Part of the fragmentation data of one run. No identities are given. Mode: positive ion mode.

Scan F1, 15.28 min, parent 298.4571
243.1468:100 253.2773:85 261.1781:69 239.1467:53 252.9283:52 280.0865:52 279.1609:41 237.1472:41 214.2403:40 240.3032:32 238.0309:31 151.1469:24 271.1151:18 186.1158:18

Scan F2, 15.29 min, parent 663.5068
607.3167:100 551.3185:94 552.2916:36 495.2276:32 608.2964:30 496.2573:21 489.3517:4

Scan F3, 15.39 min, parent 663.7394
607.3168:100 551.3016:79 552.2687:34 608.2755:27 495.2764:25 496.2947:17 553.2816:6 497.3029:6

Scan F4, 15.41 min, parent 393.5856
268.1630:100 269.1558:33 267.1713:23 335.2399:12 199.1242:9 211.1700:7 251.2077:6 309.1597:6 377.2792:5 283.1894:4 375.2478:4 291.1226:4

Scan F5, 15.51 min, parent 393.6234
268.1760:100 269.1725:33 377.2719:28 267.1409:19 335.2213:10 309.1520:8 195.0755:7 211.1157:7 375.2892:7 199.0548:7 251.1142:6 297.2188:5 336.2683:5 223.0706:5

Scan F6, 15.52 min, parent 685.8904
428.9536:100 668.3540:56 405.2857:46 355.0491:32 309.3135:31 430.0274:29 627.8033:28 291.1358:26 429.1414:26 527.9371:21 233.1135:21 327.9281:21 483.8658:20 273.1158:18

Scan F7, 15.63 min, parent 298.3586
281.1381:100 253.2093:45 278.9424:42 199.0843:39 213.1157:26 137.1473:21 145.0844:17 149.1444:15 239.1463:15 217.2402:14 133.1776:12 280.1252:12 129.1383:12 195.0529:11

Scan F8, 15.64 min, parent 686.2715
668.3228:100 429.0110:81 430.0725:59 233.0942:41 632.3568:35 474.3351:34 498.3027:30 669.2903:28 614.2933:27 516.2869:26 674.4550:26 354.8995:25 355.1155:23 515.2430:21

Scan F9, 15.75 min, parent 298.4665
254.2001:100 250.9538:68 281.1078:65 189.1158:51 236.2406:48 280.1788:31 179.1465:30 242.1470:30 268.2096:29 218.8676:28 277.0529:26 237.0532:26 296.2095:23 261.2410:22

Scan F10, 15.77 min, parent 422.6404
350.3336:100 334.3317:54 405.2807:42 404.3948:33 351.4206:22 332.3138:11 324.3267:10 406.3106:10 239.0964:9 335.3123:9 352.2587:8 403.3360:6 126.1332:4

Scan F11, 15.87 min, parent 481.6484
355.1912:100 465.3143:25 356.2269:23 325.2059:14 283.1428:10 463.2865:5 453.2266:5

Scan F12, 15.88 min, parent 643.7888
631.5812:100 309.2573:72 625.3216:57 233.1409:55 631.2492:49 627.3334:40 367.2281:39 621.3116:33 348.8377:31 295.3485:30 291.1974:29 459.2574:26 426.0577:26 505.3689:24

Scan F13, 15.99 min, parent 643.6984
233.0844:100 309.2281:65 291.0560:59 328.1915:57 631.3040:50 632.2268:48 625.4736:43 626.3403:34 599.4789:33 371.1656:31 465.1125:30 599.2119:29 412.0248:29 418.8628:29

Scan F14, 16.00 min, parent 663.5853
607.3162:100 551.2886:84 495.2835:37 552.2906:35 608.2979:25 496.2213:14

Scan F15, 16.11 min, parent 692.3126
233.1483:100 674.4114:86 588.2965:70 656.3700:64 323.2671:62 255.2634:62 638.8033:52 680.1190:51 482.2814:51 491.0934:50 673.4724:49 283.1523:49 350.3443:49 476.2924:49

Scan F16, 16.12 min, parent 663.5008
607.2924:100 551.2896:87 552.2618:29 495.2574:27 608.2615:22 496.2366:17 490.4446:8 608.3989:5 233.1398:5 553.2910:5 491.5100:4 297.2899:4 651.2679:4

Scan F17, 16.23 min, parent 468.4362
368.3513:100 451.3363:38 369.3375:21 324.3295:13 283.1221:11 450.3364:10 376.3138:9 364.3531:8 452.2884:7 284.1543:7 449.3678:7 365.2957:5

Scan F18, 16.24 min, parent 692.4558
323.3184:100 291.1644:50 535.1910:46 233.0701:41 646.3740:41 675.4608:39 674.5762:38 255.1580:37 513.1724:34 690.3966:34 297.3339:33 339.1572:33 476.3102:33 565.0221:31

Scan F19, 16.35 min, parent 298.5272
278.9870:100 279.3247:98 281.1376:98 195.0269:74 237.1158:70 265.2405:61 168.0841:59 221.1149:58 252.9443:56 280.3034:48 282.0523:39 277.2700:22 252.1455:18 256.1151:16

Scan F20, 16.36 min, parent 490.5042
380.3430:100 324.3262:75 420.3925:44 381.3403:22 472.3688:19 325.3365:15 368.3679:7 473.3104:6 408.3573:5 296.2957:5

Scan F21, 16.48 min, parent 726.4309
681.4157:100 682.4279:32 681.0148:15 561.3093:7 543.3455:6 663.4034:5 598.2422:5 414.2378:4

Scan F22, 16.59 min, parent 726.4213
681.3835:100 682.4071:43 690.4329:24 233.1460:20 291.1740:13 540.1600:11 681.0054:10 709.0269:10 672.4757:9 523.1251:9 703.8451:8 654.3382:8 679.3959:7 643.7247:7

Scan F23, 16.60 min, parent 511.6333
443.3477:100 444.3562:35 296.3287:33 493.3166:16 297.3309:9 425.3474:8 327.1753:8 495.3081:7 494.3576:6 426.3751:5 445.3827:4

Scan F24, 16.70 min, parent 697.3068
681.4462:100 233.2200:48 455.1808:22 466.6805:22 621.3361:22 437.4857:21 386.9665:20 425.3645:20 409.2098:18 502.5689:18 684.6955:17 397.1801:17 348.8528:17 532.1829:17

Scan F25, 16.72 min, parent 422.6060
336.2311:100 405.3027:44 337.2721:33 134.1158:21 404.3923:21 407.2779:14 350.2632:14 148.1266:13 296.1989:13 322.2338:11 239.1267:8 351.2957:8 338.2662:7 377.2758:6

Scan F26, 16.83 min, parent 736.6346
456.3841:100 538.4926:64 480.3620:55 474.3578:51 556.4167:50 457.3501:39 539.5125:27 558.5380:24 574.4376:16 557.4734:16 236.1225:14 481.3443:11 280.1949:10 498.2437:10

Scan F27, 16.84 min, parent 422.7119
336.2637:100 404.3766:43 405.3405:39 337.2320:37 407.3040:23 350.2616:11 148.0972:9 239.1116:9 322.2225:9 406.3385:9 351.2410:8 134.1387:6 364.2387:6 338.3434:4

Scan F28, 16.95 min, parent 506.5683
268.2988:100 266.2706:25 269.3077:23 256.2205:8

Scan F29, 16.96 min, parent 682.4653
670.2614:100 616.3344:74 291.1669:73 233.1803:71 562.1474:50 481.7487:45 619.3552:45 447.3167:43 647.9328:41 656.2766:41 674.3961:40 669.8912:40 679.3590:36 577.1613:36

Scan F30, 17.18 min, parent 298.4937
253.2231:100 149.0843:81 281.2658:81 143.0840:79 281.0102:72 158.1470:60 237.7722:46 141.0528:37 280.1156:36 279.0543:29 244.0836:29 133.1779:27 176.9906:27 193.1465:27

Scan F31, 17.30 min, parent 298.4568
279.0963:100 103.1157:70 281.0285:58 263.1174:49 261.0842:47 242.0592:44 172.8968:36 175.0270:34 280.1154:31 252.7714:29 252.3024:28 176.9887:24 282.1445:22 253.1841:12

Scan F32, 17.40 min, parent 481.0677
256.2839:100 465.3285:36 408.3578:35 283.1300:22 409.4171:17 312.3198:13 326.3469:13 242.2682:11 410.4845:9 240.2554:5 298.1423:5 462.4797:5 424.3798:5

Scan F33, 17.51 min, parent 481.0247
408.3853:100 409.3890:32 256.2488:21 465.3204:11 283.1802:9 410.4157:6 312.3409:5 422.3483:5 462.4356:4

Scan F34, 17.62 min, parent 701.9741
689.5833:100 664.1478:64 685.4091:63 233.1692:61 407.1202:51 561.2720:50 674.2785:50 690.3051:49 598.2005:49 389.2892:48 684.4003:48 482.3429:46 540.7433:45 447.2615:44

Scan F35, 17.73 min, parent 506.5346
268.2843:100 269.2600:14 256.2255:8 267.2991:5

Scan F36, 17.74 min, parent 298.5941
250.7654:100 280.2594:97 243.0217:66 262.9286:57 199.0531:45 112.8661:40 273.7405:37 226.0845:36 279.1949:36 156.1468:33 292.9280:33 278.7546:32 160.9592:30 184.0549:28

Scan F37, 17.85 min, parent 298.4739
279.3151:100 184.1208:94 296.8972:83 293.8005:65 252.7922:63 253.1202:49 281.3184:47 263.2406:46 250.7473:42 233.1161:41 280.0210:38 295.1459:37 186.8660:35 281.0280:34

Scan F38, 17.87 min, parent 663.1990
607.3003:100 551.2727:88 496.2854:38 495.2145:27 552.2419:26 608.3199:20 543.3875:19 336.0910:9 544.4303:9 549.2241:8 607.8162:7 552.4199:7 490.3867:7 643.0698:6

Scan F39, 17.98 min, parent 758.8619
738.4100:100 739.5634:72 738.7249:64 739.2403:49 710.4789:42 496.3937:41 737.3794:39 592.8030:36 300.7723:34 654.2720:33 740.5773:33 329.0880:32 723.4497:32 539.2095:31

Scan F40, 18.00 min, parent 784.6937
598.4556:100 723.3762:71 775.2761:71 722.4554:70 765.4330:59 717.2253:55 502.2320:50 738.2983:46 744.6820:39 736.6148:39 393.1179:38 743.8359:37 333.1470:37 736.2757:36

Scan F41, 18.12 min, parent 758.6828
738.6656:100 736.2520:73 739.4780:70 738.4603:67 740.5103:61 720.1844:55 722.5123:55 711.5851:54 429.0682:47 737.3743:47 414.9680:45 730.7733:39 739.6951:39 713.1550:38

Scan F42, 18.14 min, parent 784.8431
765.3638:100 735.6960:86 727.4269:75 753.4905:73 723.3149:72 763.6985:70 728.6887:67 736.5163:67 465.2094:63 432.4281:60 739.6021:58 740.9794:58 642.6046:58 737.8611:55

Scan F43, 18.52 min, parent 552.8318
361.8836:100 490.8848:27 491.3017:21 491.8227:20 493.0800:18 494.5452:16 523.1782:15 362.8759:14 473.4124:13 493.5211:12 492.1577:11 522.8350:11 523.4529:11 498.5442:10

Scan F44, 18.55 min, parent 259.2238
235.7806:100 174.0388:61 236.8366:37 241.7978:35 213.0086:31 243.9676:19 199.9401:18 230.1516:16 239.2294:15 113.1153:14 237.1594:11 248.0850:11 186.0218:10 217.0263:10

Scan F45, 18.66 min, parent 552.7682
361.8803:100 523.3985:18 492.7801:16 491.2090:15 494.2087:13 523.7195:12 492.0774:12 493.3766:11 494.5886:11 471.6552:11 490.6654:11 524.5043:11 362.9094:10 498.1966:8

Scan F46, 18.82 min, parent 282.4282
247.2166:100 265.1749:71 280.7684:47 263.1612:41 248.2190:22 163.1472:20 191.0767:20 225.9903:19 263.9979:19 245.1352:14 177.0887:14 133.0989:14 135.1128:13 258.7166:12

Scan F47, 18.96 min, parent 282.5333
247.1939:100 265.2278:90 248.1824:24 225.9824:18 149.1066:18 163.1588:15 241.8327:14 280.8088:14 263.1097:14 245.1336:13 266.1611:13 259.7903:13 135.1572:12 153.1022:12

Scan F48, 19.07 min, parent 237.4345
118.0385:100 194.9662:19 176.9880:15 219.0546:14 133.0769:5

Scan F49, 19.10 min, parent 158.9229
141.9962:100 140.0410:45 149.9282:15 115.8641:8 140.9591:5

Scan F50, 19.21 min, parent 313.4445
296.3274:100 257.1805:94 283.9132:65 103.0580:58 165.1155:50 297.2095:46 300.8341:27 201.1155:26 269.0219:26 135.0593:24 289.0220:23 188.0844:21 204.8353:20 107.0198:17

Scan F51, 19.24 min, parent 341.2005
265.2435:100 247.1724:74 322.0845:59 331.7093:59 327.7720:54 309.0527:50 242.2720:46 325.2089:43 281.1481:42 169.0522:34 285.1158:34 120.0843:33 267.2408:30 296.1873:29

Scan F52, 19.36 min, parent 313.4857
257.1624:100 177.9281:72 267.8032:65 295.8658:42 155.1143:42 303.8344:41 127.0537:40 290.7416:39 165.0218:36 109.0785:33 304.9919:32 225.2092:31 294.2728:28 131.1201:27

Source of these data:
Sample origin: Fungi
Mass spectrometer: amaZon X
Preparation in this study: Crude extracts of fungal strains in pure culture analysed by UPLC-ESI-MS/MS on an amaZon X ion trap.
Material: crude extract of pure fungal culture
Setting: root endosphere isolate
Method: UPLC-ESI-MS/MS, amaZon X
Study: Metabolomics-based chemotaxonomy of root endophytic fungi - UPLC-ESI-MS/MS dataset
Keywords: Endophytes, Fungi
